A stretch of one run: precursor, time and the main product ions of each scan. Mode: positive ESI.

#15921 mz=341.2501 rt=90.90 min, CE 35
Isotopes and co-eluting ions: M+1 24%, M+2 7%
173.0182 [0.05]
183.1155 [0.03]
187.1350 [0.05]
247.0762 [0.03]
295.3669 [0.02]
305.3075 [0.07]
313.2192 [0.04]
323.2584 [1.00]

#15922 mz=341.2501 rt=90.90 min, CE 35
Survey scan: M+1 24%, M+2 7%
137.0652 [0.02]
175.0119 [0.02]
247.2968 [0.03]
249.2053 [0.03]
299.2076 [0.15]
301.2918 [0.05]
307.2974 [0.07]
325.2945 [1.00]

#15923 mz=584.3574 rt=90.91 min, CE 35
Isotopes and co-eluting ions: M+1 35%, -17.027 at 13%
463.1377 [0.15]
566.5612 [0.12]
567.3271 [1.00]

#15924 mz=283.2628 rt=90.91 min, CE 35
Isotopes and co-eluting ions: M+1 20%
92.9350 [0.05]
94.8786 [0.14]
109.0092 [0.09]
111.0264 [0.03]
120.9657 [0.09]
135.0449 [0.18]
137.0475 [0.04]
149.0545 [0.18]
163.1545 [0.07]
165.0601 [0.07]
185.0406 [0.04]
191.0233 [0.08]
197.0752 [0.06]
198.1947 [0.05]
225.0609 [0.11]
227.0722 [0.07]
237.1439 [0.07]
239.2591 [0.14]
241.2975 [0.03]
247.2225 [0.65]
264.1882 [0.03]
265.2610 [1.00]

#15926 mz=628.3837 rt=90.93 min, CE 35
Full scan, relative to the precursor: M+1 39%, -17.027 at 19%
507.2892 [0.12]
611.2038 [1.00]

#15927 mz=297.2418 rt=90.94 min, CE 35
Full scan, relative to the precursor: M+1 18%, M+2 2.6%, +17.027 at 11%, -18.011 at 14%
138.9406 [0.05]
146.9987 [0.02]
153.1397 [0.03]
193.0954 [0.04]
196.9940 [0.08]
202.9725 [0.02]
207.1344 [0.06]
210.9244 [0.02]
233.2807 [0.02]
237.0960 [0.05]
239.2717 [0.21]
243.0252 [0.05]
261.2122 [0.07]
279.1380 [1.00]

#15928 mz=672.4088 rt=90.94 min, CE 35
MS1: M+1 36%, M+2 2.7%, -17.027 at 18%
416.7119 [0.02]
551.3051 [0.18]
611.2272 [0.07]
636.7874 [0.02]
655.3391 [1.00]

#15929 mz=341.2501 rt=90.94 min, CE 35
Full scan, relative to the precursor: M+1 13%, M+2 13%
188.9214 [0.02]
299.2095 [0.24]
301.2559 [0.03]
307.1451 [0.04]
325.3221 [1.00]
326.7377 [0.03]

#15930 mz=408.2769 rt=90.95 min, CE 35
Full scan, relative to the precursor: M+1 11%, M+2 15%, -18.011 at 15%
151.1595 [0.43]
221.2168 [0.50]
285.2716 [0.54]
295.9844 [1.00]
341.2542 [0.31]
390.1626 [0.90]

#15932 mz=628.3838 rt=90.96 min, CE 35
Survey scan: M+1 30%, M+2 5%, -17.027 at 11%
373.2243 [0.03]
507.2766 [0.22]
523.1687 [0.03]
611.1946 [1.00]

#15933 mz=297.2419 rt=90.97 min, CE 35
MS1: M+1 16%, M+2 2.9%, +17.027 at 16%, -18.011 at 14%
196.9605 [0.06]
237.2150 [0.02]
239.0835 [0.12]
251.2946 [0.03]
261.1980 [0.06]
279.2447 [1.00]

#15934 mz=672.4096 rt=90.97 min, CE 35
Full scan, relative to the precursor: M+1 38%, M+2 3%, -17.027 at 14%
268.9792 [0.03]
373.4605 [0.05]
551.4242 [0.12]
654.6213 [0.07]
655.3305 [1.00]

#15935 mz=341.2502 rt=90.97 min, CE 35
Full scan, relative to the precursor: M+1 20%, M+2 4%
110.9093 [0.02]
137.0093 [0.02]
175.0599 [0.03]
188.1308 [0.02]
219.2667 [0.02]
247.1448 [0.03]
249.1844 [0.03]
299.2313 [0.11]
307.3791 [0.06]
325.2464 [1.00]
326.3350 [0.02]

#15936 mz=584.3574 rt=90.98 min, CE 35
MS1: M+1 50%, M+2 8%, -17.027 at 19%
463.1639 [0.14]
567.2053 [1.00]

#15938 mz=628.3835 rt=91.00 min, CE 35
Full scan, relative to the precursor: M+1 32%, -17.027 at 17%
417.1432 [0.02]
507.2892 [0.15]
611.3062 [1.00]

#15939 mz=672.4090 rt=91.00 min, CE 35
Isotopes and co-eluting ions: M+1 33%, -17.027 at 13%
353.1302 [0.03]
549.1157 [0.03]
551.2758 [0.12]
611.0515 [0.06]
655.2011 [1.00]

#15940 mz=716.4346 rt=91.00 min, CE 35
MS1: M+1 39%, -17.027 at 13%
373.2961 [0.04]
417.1770 [0.02]
419.3910 [0.04]
445.1566 [0.03]
507.1830 [0.04]
593.0822 [0.04]
595.2795 [0.18]
655.1332 [0.03]
699.3107 [1.00]

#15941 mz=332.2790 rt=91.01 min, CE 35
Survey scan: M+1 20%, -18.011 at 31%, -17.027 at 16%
111.0409 [0.08]
139.0789 [0.12]
141.1744 [0.52]
183.1194 [0.29]
265.0165 [0.15]
279.3068 [0.41]
283.0751 [0.21]
286.0605 [0.28]
294.3435 [0.25]
297.2670 [0.09]
313.9372 [1.00]
315.2223 [0.47]

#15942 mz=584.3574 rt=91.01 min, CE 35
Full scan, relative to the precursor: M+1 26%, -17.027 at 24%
463.2249 [0.12]
567.1560 [1.00]

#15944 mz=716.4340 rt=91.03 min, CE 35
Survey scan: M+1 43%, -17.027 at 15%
313.1715 [0.02]
355.2164 [0.02]
417.2202 [0.04]
548.9142 [0.03]
594.7806 [0.05]
595.3991 [0.08]
611.3405 [0.07]
655.3470 [0.03]
697.8021 [0.02]
699.3882 [1.00]
710.3383 [0.03]

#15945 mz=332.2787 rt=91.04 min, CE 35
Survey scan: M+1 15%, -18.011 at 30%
133.1150 [0.20]
135.1198 [0.24]
137.0354 [0.12]
140.9722 [0.24]
153.2001 [0.59]
193.2074 [0.13]
197.2491 [0.14]
239.0965 [0.44]
251.2086 [0.16]
255.1329 [0.14]
279.3079 [0.46]
282.9184 [0.34]
289.3237 [0.52]
314.1049 [1.00]
315.1077 [0.33]

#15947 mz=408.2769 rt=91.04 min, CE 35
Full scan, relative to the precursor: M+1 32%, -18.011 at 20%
122.8859 [0.09]
150.9879 [0.19]
165.9834 [0.21]
226.0351 [0.09]
233.8959 [0.10]
251.1273 [0.14]
265.1017 [0.24]
288.8156 [0.08]
318.1584 [0.10]
318.8751 [0.42]
323.0419 [0.10]
332.9525 [0.23]
341.1944 [0.39]
343.1840 [0.43]
359.3382 [0.51]
361.9296 [0.12]
367.0648 [0.20]
377.0491 [0.12]
377.8029 [0.08]
390.2828 [1.00]
390.8964 [0.25]
391.6850 [0.10]

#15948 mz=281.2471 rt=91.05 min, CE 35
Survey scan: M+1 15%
84.9230 [0.05]
124.9348 [0.05]
126.9620 [0.04]
139.0882 [0.05]
149.0903 [0.09]
157.0518 [0.06]
163.0529 [0.06]
169.1054 [0.11]
175.0696 [0.04]
182.9309 [0.10]
189.0706 [0.06]
199.0780 [0.08]
203.0511 [0.06]
211.1458 [0.06]
221.0902 [0.04]
223.1813 [0.12]
224.9374 [0.13]
239.2225 [0.14]
245.2687 [0.65]
249.9666 [0.04]
263.2520 [1.00]
266.3128 [0.06]

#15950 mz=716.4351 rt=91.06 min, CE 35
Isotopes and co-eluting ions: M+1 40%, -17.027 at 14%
295.1146 [0.02]
359.0874 [0.03]
373.0508 [0.03]
507.4492 [0.03]
593.1205 [0.03]
595.3213 [0.15]
611.4191 [0.03]
699.2386 [1.00]

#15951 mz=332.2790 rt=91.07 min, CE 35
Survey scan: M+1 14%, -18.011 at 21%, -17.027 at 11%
135.0451 [1.00]
153.1430 [0.62]
227.1521 [0.34]
237.3010 [0.96]
238.2319 [0.49]
255.1447 [0.15]
255.7859 [0.40]
261.2311 [0.29]
282.8553 [0.44]

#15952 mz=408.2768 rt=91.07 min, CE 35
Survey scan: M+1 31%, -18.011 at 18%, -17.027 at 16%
187.1969 [0.14]
225.2271 [0.08]
227.0323 [0.11]
257.9663 [0.25]
268.3120 [0.16]
271.1595 [0.06]
286.9449 [0.15]
311.1312 [0.15]
313.1281 [0.29]
318.9113 [0.10]
323.3218 [0.07]
343.2432 [0.10]
349.1266 [0.16]
355.3329 [0.06]
359.1715 [0.44]
367.2896 [0.17]
372.9516 [0.08]
381.7772 [0.18]
384.8307 [0.10]
390.0602 [1.00]

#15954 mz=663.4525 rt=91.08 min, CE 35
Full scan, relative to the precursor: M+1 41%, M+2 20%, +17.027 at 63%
271.1388 [0.03]
495.3939 [0.04]
551.2473 [0.59]
607.3372 [1.00]
638.9173 [0.04]

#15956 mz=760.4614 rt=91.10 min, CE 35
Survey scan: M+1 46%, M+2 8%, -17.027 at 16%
255.1942 [0.05]
309.3080 [0.04]
311.1883 [0.04]
353.3011 [0.05]
417.0536 [0.10]
639.3386 [0.07]
694.4775 [0.04]
695.8636 [0.04]
699.4747 [0.05]
725.4196 [0.09]
726.6381 [0.02]
743.2166 [1.00]
743.9057 [0.04]

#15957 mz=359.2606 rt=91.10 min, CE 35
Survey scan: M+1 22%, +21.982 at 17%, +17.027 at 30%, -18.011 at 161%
247.2591 [0.06]
251.1713 [0.34]
262.8596 [0.02]
265.1829 [0.10]
323.1870 [0.06]
341.2728 [1.00]

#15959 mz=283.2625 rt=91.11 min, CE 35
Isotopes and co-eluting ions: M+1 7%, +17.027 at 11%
92.9331 [0.04]
94.9046 [0.07]
97.0084 [0.03]
108.8736 [0.03]
114.9224 [0.04]
123.1280 [0.03]
135.1371 [0.16]
149.0651 [0.04]
167.0599 [0.03]
170.8697 [0.02]
190.9583 [0.05]
207.2039 [0.05]
225.2177 [0.25]
239.2229 [0.04]
247.3024 [0.35]
248.1382 [0.06]
265.2063 [1.00]
266.1617 [0.07]

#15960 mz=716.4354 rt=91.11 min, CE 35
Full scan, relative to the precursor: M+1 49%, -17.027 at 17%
233.2287 [0.06]
251.2265 [0.07]
309.1458 [0.06]
330.3832 [0.05]
353.1569 [0.03]
420.2817 [0.03]
444.2029 [0.11]
506.2692 [0.03]
507.0632 [0.08]
523.1605 [0.03]
546.2285 [0.04]
549.9058 [0.05]
552.2068 [0.02]
595.3804 [0.09]
596.1277 [0.11]
637.5637 [0.03]
646.2315 [0.02]
656.2315 [0.03]
681.0280 [0.16]
699.2405 [0.29]
700.1810 [1.00]
700.7828 [0.26]

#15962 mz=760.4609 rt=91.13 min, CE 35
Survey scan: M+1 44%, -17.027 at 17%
226.8961 [0.03]
295.1736 [0.02]
373.2988 [0.02]
445.2268 [0.03]
549.3378 [0.05]
578.9086 [0.02]
639.2045 [0.13]
643.9971 [0.02]
654.9885 [0.02]
656.6593 [0.02]
674.6730 [0.02]
725.3960 [0.04]
743.2589 [1.00]

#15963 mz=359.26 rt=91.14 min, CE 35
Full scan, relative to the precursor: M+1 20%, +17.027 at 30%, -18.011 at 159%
152.9250 [0.02]
155.1358 [0.03]
179.0776 [0.03]
181.1182 [0.03]
187.1002 [0.03]
191.2368 [0.07]
228.1681 [0.03]
251.2255 [0.58]
265.3016 [0.25]
269.1824 [0.02]
275.1017 [0.03]
323.1769 [0.02]
341.3811 [1.00]

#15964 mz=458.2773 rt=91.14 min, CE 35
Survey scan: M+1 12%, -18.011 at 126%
171.0291 [0.36]
208.0443 [0.11]
259.2615 [0.21]
261.2424 [0.05]
346.7620 [0.08]
387.7894 [0.05]
391.2184 [0.05]
409.3777 [0.24]
423.0588 [0.16]
427.4292 [0.31]
439.1473 [0.07]
440.3656 [1.00]
441.2136 [0.27]

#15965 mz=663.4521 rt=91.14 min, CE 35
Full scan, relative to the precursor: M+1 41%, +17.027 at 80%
353.3908 [0.03]
495.3724 [0.07]
501.3068 [0.02]
551.3057 [0.77]
599.0684 [0.03]
607.4802 [1.00]
627.3150 [0.02]
645.0408 [0.04]

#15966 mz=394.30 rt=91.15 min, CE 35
135.0158 [0.39]
147.0842 [0.24]
204.1805 [0.13]
207.0653 [0.17]
237.0562 [0.42]
271.2794 [0.33]
282.2190 [1.00]
301.1956 [0.18]
313.1555 [0.26]
320.3331 [0.17]
329.0524 [0.17]
330.2337 [0.10]
334.7828 [0.29]
341.2614 [0.53]
342.7271 [0.22]
349.0257 [0.15]
352.8130 [0.59]
358.8675 [0.77]
364.3498 [0.35]
376.7104 [0.31]

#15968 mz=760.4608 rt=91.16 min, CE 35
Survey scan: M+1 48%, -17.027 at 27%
251.0007 [0.03]
313.0466 [0.02]
353.2803 [0.03]
372.8936 [0.02]
401.3873 [0.04]
403.0295 [0.06]
416.7386 [0.06]
417.4571 [0.05]
507.2687 [0.04]
549.2077 [0.04]
593.1048 [0.05]
637.1925 [0.06]
639.6185 [0.04]
697.1520 [0.03]
743.2705 [1.00]

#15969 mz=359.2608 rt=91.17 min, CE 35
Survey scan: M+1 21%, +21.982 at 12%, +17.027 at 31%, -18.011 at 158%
121.0746 [0.02]
126.9447 [0.02]
137.0122 [0.02]
187.0732 [0.04]
232.9900 [0.03]
247.2113 [0.03]
251.3147 [0.24]
265.3104 [0.14]
269.0311 [0.03]
315.0687 [0.04]
341.3068 [1.00]

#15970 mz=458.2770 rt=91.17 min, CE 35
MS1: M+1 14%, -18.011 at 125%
196.1546 [0.10]
209.0426 [0.20]
308.2957 [0.10]
321.1925 [0.11]
337.8304 [0.21]
356.2643 [0.10]
359.1007 [0.15]
372.8020 [0.12]
404.2948 [0.09]
405.2626 [0.20]
417.3485 [0.24]
422.3885 [0.09]
423.0622 [0.08]
439.3710 [0.22]
440.2576 [1.00]

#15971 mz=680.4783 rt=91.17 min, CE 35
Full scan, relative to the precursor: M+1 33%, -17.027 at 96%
291.8278 [0.25]
403.7270 [0.13]
494.5330 [0.32]
498.7183 [0.62]
559.7657 [0.25]
613.5557 [0.85]
644.0622 [1.00]
661.9471 [0.72]

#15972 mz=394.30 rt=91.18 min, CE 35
145.0415 [0.23]
197.0823 [0.17]
214.2191 [0.16]
227.2064 [0.11]
273.0662 [0.11]
277.3017 [0.14]
286.9262 [0.22]
306.2998 [0.19]
310.8896 [0.13]
327.3363 [0.22]
334.2855 [0.10]
336.7917 [0.14]
341.2684 [0.50]
344.7154 [0.07]
353.2905 [0.10]
359.0668 [0.14]
365.7791 [0.08]
373.9464 [0.15]
376.4380 [1.00]
377.1454 [0.21]

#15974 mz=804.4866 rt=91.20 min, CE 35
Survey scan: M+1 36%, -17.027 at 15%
309.2614 [0.04]
329.3495 [0.05]
339.1297 [0.03]
373.1191 [0.07]
383.0471 [0.03]
396.8713 [0.03]
399.2405 [0.02]
503.4966 [0.04]
533.3102 [0.02]
549.2578 [0.06]
551.6823 [0.05]
593.4922 [0.03]
595.4340 [0.02]
619.2081 [0.04]
621.3234 [0.03]
655.4481 [0.06]
683.2357 [0.07]
743.1464 [0.02]
768.0818 [0.03]
787.2308 [1.00]
787.9539 [0.04]

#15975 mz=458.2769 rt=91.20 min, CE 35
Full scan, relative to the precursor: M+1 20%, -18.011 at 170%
168.8724 [0.25]
300.1832 [0.40]
362.2163 [1.00]
382.9845 [0.36]
409.3203 [0.38]
417.2291 [0.74]
439.6825 [0.83]
440.5267 [0.69]
441.4138 [0.80]

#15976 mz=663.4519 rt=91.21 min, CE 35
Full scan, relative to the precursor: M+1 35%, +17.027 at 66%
324.9316 [0.04]
481.5222 [0.03]
495.2313 [0.08]
551.3743 [0.56]
576.5336 [0.04]
607.4224 [1.00]
630.8181 [0.03]
648.3711 [0.02]

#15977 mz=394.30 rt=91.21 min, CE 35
148.9993 [0.18]
285.3501 [0.22]
302.9371 [0.12]
344.2697 [0.10]
358.9454 [0.13]
363.0437 [0.18]
376.0751 [1.00]

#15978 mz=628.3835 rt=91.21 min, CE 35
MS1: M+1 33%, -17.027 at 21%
417.9323 [0.04]
434.9163 [0.04]
477.0465 [0.02]
488.9709 [0.04]
507.4156 [0.10]
508.3152 [0.04]
523.4858 [0.04]
561.7930 [0.03]
562.7294 [0.03]
567.9804 [0.04]
594.1868 [0.02]
611.2362 [1.00]
612.2588 [0.60]

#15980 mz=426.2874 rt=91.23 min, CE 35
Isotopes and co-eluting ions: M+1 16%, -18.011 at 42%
195.1508 [0.73]
269.9974 [1.00]
357.9622 [0.59]

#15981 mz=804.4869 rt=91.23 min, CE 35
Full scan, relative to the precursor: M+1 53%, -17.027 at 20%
225.2264 [0.05]
269.1524 [0.04]
309.3181 [0.06]
353.0714 [0.02]
371.1698 [0.03]
373.2929 [0.03]
396.8764 [0.02]
401.4584 [0.02]
461.0944 [0.03]
493.1865 [0.03]
502.3384 [0.05]
548.7658 [0.02]
632.8430 [0.03]
637.2983 [0.04]
639.2612 [0.02]
683.5405 [0.11]
699.2331 [0.05]
743.2653 [0.02]
787.3456 [1.00]

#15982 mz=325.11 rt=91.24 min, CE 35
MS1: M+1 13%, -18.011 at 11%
151.8717 [0.03]
170.9716 [0.07]
195.1223 [0.04]
213.2694 [0.02]
243.1631 [0.06]
247.2982 [0.03]
253.1243 [0.07]
258.9691 [0.05]
264.2900 [0.05]
268.2434 [0.27]
269.2789 [1.00]
270.9811 [0.04]
278.8301 [0.03]
288.9633 [0.30]
294.0136 [0.02]
307.2491 [0.26]
308.9575 [0.03]

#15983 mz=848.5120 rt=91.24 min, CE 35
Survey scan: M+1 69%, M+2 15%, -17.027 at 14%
277.0053 [0.04]
339.2212 [0.03]
396.9047 [0.02]
397.6587 [0.06]
417.0109 [0.03]
419.3699 [0.08]
475.0707 [0.04]
485.1489 [0.02]
524.9175 [0.13]
533.3490 [0.06]
536.5438 [0.06]
584.4429 [0.11]
598.8052 [0.06]
611.1362 [0.16]
638.9245 [0.02]
651.4439 [0.03]
655.2993 [0.02]
700.6288 [0.07]
831.3448 [1.00]

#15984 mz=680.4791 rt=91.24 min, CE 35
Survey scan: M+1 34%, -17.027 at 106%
228.2316 [0.07]
398.1380 [0.09]
511.2713 [0.13]
520.7828 [0.16]
555.4113 [0.26]
560.5688 [0.15]
572.4852 [0.18]
584.2561 [0.23]
588.6394 [0.17]
592.7513 [0.24]
609.5478 [0.18]
631.1646 [0.19]
636.4165 [0.46]
644.3013 [0.54]
649.5043 [0.25]
662.1418 [1.00]
662.9239 [0.43]

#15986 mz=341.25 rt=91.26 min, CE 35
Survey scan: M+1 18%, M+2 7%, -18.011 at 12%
143.0058 [0.02]
247.2252 [0.02]
305.3010 [0.06]
313.3587 [0.06]
323.3408 [1.00]

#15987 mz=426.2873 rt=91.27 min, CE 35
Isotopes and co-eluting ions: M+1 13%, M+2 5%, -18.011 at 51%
146.9521 [0.05]
159.1481 [0.05]
202.8920 [0.14]
204.0898 [0.08]
238.9722 [0.12]
256.2964 [0.11]
295.1251 [0.14]
296.1940 [0.10]
304.2331 [0.06]
323.3344 [0.09]
326.7474 [0.24]
332.4056 [0.08]
369.3914 [0.05]
377.1125 [0.15]
378.3767 [0.32]
379.8011 [0.05]
390.7557 [0.33]
398.3033 [0.07]
403.7340 [0.08]
408.1728 [1.00]
409.0243 [0.38]
409.6588 [0.13]

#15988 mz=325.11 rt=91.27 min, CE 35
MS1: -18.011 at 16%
135.0285 [0.04]
162.9101 [0.08]
170.9718 [0.03]
189.0227 [0.02]
197.2177 [0.03]
213.1387 [0.07]
216.9536 [0.06]
227.1035 [0.03]
241.2582 [0.02]
247.0443 [0.09]
249.1613 [0.04]
253.2670 [0.02]
254.0579 [0.03]
267.0049 [0.08]
268.1913 [0.61]
269.2767 [1.00]
270.9991 [0.03]
279.0079 [0.03]
288.9924 [0.52]
304.7376 [0.05]
307.1905 [0.28]
308.2049 [0.06]

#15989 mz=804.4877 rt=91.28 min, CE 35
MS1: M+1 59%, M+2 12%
251.1357 [0.03]
269.1738 [0.02]
313.1399 [0.03]
352.8907 [0.04]
359.2694 [0.05]
373.3873 [0.02]
417.3768 [0.03]
593.3657 [0.06]
595.3796 [0.03]
637.2889 [0.05]
639.4083 [0.03]
655.3249 [0.02]
683.1346 [0.13]
732.6374 [0.03]
743.3590 [0.05]
787.2319 [1.00]

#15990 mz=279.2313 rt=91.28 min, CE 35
94.8865 [0.10]
122.8909 [0.06]
133.1694 [0.04]
134.9979 [0.05]
136.8446 [0.10]
149.1307 [0.06]
150.8550 [0.07]
165.0870 [0.05]
166.8147 [0.18]
169.0695 [0.04]
183.1115 [0.11]
202.9871 [0.05]
204.7801 [0.10]
207.0714 [0.07]
209.2344 [0.09]
219.0404 [0.08]
221.2641 [0.43]
235.1238 [0.08]
237.1205 [0.09]
243.2234 [0.46]
261.2188 [1.00]
262.8972 [0.04]

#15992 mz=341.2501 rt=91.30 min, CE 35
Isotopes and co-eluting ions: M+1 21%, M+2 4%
130.9752 [0.02]
168.8970 [0.03]
187.1320 [0.03]
247.1896 [0.02]
295.1476 [0.02]
305.1796 [0.04]
313.2999 [0.05]
323.3796 [1.00]

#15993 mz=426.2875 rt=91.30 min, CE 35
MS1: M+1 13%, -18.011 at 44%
263.1938 [0.16]
281.0278 [0.42]
282.1785 [0.06]
314.0630 [0.61]
314.6927 [0.08]
339.1306 [0.14]
341.1636 [0.05]
346.9710 [0.29]
357.3930 [0.07]
384.8642 [0.17]
391.1075 [0.40]
408.1748 [1.00]
409.3408 [0.11]

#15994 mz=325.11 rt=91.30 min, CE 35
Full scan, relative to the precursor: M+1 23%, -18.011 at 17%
212.1052 [0.02]
213.0798 [0.03]
259.0605 [0.02]
268.1436 [1.00]
269.2068 [0.69]
271.1013 [0.06]
289.0691 [0.17]
307.2850 [0.26]

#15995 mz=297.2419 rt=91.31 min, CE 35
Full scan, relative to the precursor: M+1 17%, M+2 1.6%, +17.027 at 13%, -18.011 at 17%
188.0070 [0.03]
194.1236 [0.04]
197.1242 [0.04]
221.2155 [0.04]
222.2532 [0.03]
240.1734 [0.08]
252.2792 [0.06]
256.3213 [0.05]
279.1201 [0.04]
280.2578 [1.00]
281.1450 [0.03]

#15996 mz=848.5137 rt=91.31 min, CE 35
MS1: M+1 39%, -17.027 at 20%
373.3035 [0.31]
565.6608 [0.20]
681.5486 [0.11]
699.7422 [0.19]
813.2267 [0.20]
830.2540 [1.00]
831.4284 [0.50]

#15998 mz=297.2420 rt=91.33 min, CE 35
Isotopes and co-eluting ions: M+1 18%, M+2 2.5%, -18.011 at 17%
97.0182 [0.02]
139.0485 [0.03]
146.9995 [0.02]
197.0882 [0.08]
203.2061 [0.02]
221.1102 [0.05]
237.2775 [0.11]
239.1935 [0.09]
243.2224 [0.02]
257.0614 [0.02]
279.2387 [1.00]

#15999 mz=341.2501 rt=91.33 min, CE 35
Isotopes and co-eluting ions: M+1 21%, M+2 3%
159.0339 [0.03]
247.2785 [0.04]
299.3323 [0.03]
305.3106 [0.08]
323.2556 [1.00]

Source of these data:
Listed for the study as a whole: food metagenome, blank sample
Instrument: LTQ-FT (Thermo Fisher Scientific)
Run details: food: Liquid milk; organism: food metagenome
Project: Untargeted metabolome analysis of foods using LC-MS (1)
